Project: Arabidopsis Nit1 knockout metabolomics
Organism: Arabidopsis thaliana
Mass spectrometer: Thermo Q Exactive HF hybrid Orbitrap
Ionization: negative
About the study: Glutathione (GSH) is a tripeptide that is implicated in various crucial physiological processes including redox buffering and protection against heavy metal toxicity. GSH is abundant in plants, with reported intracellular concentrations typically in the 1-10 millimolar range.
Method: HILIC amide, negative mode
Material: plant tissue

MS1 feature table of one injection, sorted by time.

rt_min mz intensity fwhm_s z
7.67 260.0025 4.6e5 4 -
7.67 185.0212 4.3e5 3 -
7.67 199.9806 3.9e5 4 -
7.68 242.0517 1.7e6 2 -
7.68 191.0555 1.4e6 11 -
7.68 360.1149 6.5e5 3 -
7.68 175.0688 4.0e5 3 -
7.68 167.0165 2.5e5 3 -
7.68 217.0294 2.3e5 2 -
7.69 101.0233 1.2e6 2 -
7.69 316.0884 5.2e5 2 -
7.69 299.0985 4.9e5 2 -
7.69 244.0287 4.6e5 2 -
7.69 150.0479 2.4e5 3 -
7.69 184.0068 2.4e5 2 -
7.69 302.0731 2.0e6 3 1
7.69 97.0106 1.8e6 3 -
7.69 209.0662 1.6e6 3 1
7.69 174.0224 1.0e6 2 -
7.69 315.0936 8.8e5 2 -
7.69 236.0047 5.9e5 3 -
7.69 226.9962 4.2e5 3 -
7.69 189.9963 3.9e5 5 -
7.69 248.0599 2.6e5 3 -
7.69 359.1198 2.4e5 2 -
7.69 232.0648 1.8e5 2 -
7.70 129.9902 2.1e6 3 1
7.70 119.0338 1.1e6 2 -
7.70 114.0009 4.5e5 2 -
7.70 132.9954 3.3e5 2 -
7.70 275.0543 2.0e5 2 -
7.71 218.0490 4.2e5 3 -
7.71 139.0213 2.0e5 3 -
7.72 202.0176 1.4e6 2 -
7.72 103.0025 2.1e5 2 -
7.72 382.1008 1.9e5 2 -
7.74 133.0069 4.6e5 3 -
7.74 132.0656 2.5e5 4 -
7.74 133.0051 1.9e5 3 -
7.75 133.0401 5.1e5 4 -
